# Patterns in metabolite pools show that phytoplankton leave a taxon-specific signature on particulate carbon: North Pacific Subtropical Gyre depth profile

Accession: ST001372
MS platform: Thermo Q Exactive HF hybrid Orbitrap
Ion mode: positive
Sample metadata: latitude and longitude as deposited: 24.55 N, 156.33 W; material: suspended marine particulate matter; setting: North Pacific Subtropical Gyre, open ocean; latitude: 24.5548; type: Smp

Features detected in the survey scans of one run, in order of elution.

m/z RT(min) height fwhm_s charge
143.034 10.43 6.0e4 3 -
213.018 10.43 5.7e4 2 -
223.206 10.43 5.5e4 2 -
243.288 10.45 3.0e5 25 1
364.248 10.46 1.5e5 5 1
249.185 10.46 3.8e5 3 1
235.169 10.49 6.9e5 4 1
188.563 10.52 6.9e4 3 -
132.035 10.52 5.8e4 76 -
336.274 10.53 6.4e4 7 -
136.062 10.53 5.2e5 1 -
127.039 10.53 1.9e5 1 -
141.047 10.53 1.0e5 2 -
126.055 10.53 5.2e4 2 -
231.116 10.53 5.2e4 7 -
317.211 10.54 7.5e5 3 1
194.118 10.54 5.0e5 666 -
299.201 10.54 1.4e5 3 1
362.269 10.54 1.2e5 3 1
339.193 10.54 9.8e4 3 1
323.219 10.54 7.9e4 3 1
216.095 10.55 5.6e4 8 -
372.136 10.55 5.5e4 3 -
156.991 10.55 1.3e5 13 -
188.563 10.55 1.1e5 1 -
327.078 10.56 2.9e5 3 1
199.988 10.57 5.5e5 9 -
95.050 10.57 1.5e5 7 -
188.563 10.59 1.1e5 2 -
380.337 10.59 5.8e4 4 -
216.096 10.59 5.8e4 10 -
95.050 10.60 1.4e5 2 -
209.077 10.60 8.2e4 19 -
156.991 10.63 1.1e5 4 -
188.563 10.64 1.0e5 4 -
141.047 10.65 5.2e4 2 -
365.136 10.66 3.5e5 7 1
343.154 10.66 2.8e5 7 1
317.211 10.66 1.6e5 3 1
349.162 10.66 6.5e5 7 1
163.075 10.66 4.2e5 6 1
388.212 10.66 2.1e5 7 1
105.034 10.66 6.6e4 7 -
348.161 10.66 5.2e4 7 -
279.159 10.68 3.5e5 6 1
360.181 10.68 1.8e5 6 1
199.988 10.71 5.0e5 4 -
730.495 10.71 6.3e4 4 1
216.096 10.72 5.4e4 58 -
336.311 10.75 8.3e4 3 1
341.266 10.75 7.0e4 3 -
319.284 10.75 5.3e4 3 -
156.991 10.75 1.3e5 12 -
95.050 10.77 1.1e5 19 -
136.062 10.78 6.0e5 1 1
127.039 10.78 1.7e5 1 -
141.047 10.78 1.4e5 1 -
269.211 10.78 1.3e5 1 -
275.258 10.78 7.0e4 3 -
126.055 10.78 5.3e4 3 -
143.034 10.78 5.2e4 1 -
199.988 10.80 5.2e5 5 -
199.988 10.85 5.1e5 8 -
482.406 10.94 1.1e5 3 1
219.174 10.94 6.4e4 4 -
358.201 10.94 3.0e5 3 1
91.055 10.94 2.4e5 3 1
335.125 10.94 1.8e5 3 1
319.152 10.94 1.8e5 3 1
190.050 10.94 1.5e5 4 1
156.991 10.94 1.1e5 10 -
205.086 10.94 5.5e4 3 -
149.023 10.95 5.0e5 4 1
443.335 10.96 9.3e4 3 1
111.021 10.97 3.2e5 212 -
438.379 10.97 2.4e5 4 1
399.308 10.99 8.6e4 4 1
394.353 10.99 3.1e5 4 1
377.326 10.99 1.0e5 4 1
355.282 11.00 1.3e5 3 1
350.327 11.00 1.5e5 3 1
519.220 11.04 1.1e5 5 1
95.050 11.08 7.7e4 4 -
131.035 11.13 1.6e5 338 -
127.039 11.16 4.0e5 1 -
269.211 11.16 1.2e5 1 -
141.047 11.16 9.5e4 2 -
188.564 11.16 8.3e4 31 -
143.034 11.16 7.0e4 1 -
110.060 11.16 6.5e4 2 -
124.040 11.16 6.0e4 1 -
126.055 11.16 5.4e4 2 -
349.274 11.20 6.1e5 3 1
299.258 11.22 7.6e4 7 -
496.421 11.29 1.1e5 4 1
452.395 11.32 2.4e5 4 1
457.350 11.32 9.4e4 4 1
349.274 11.32 1.4e5 3 1
408.369 11.36 3.1e5 4 1
413.324 11.36 8.7e4 4 1
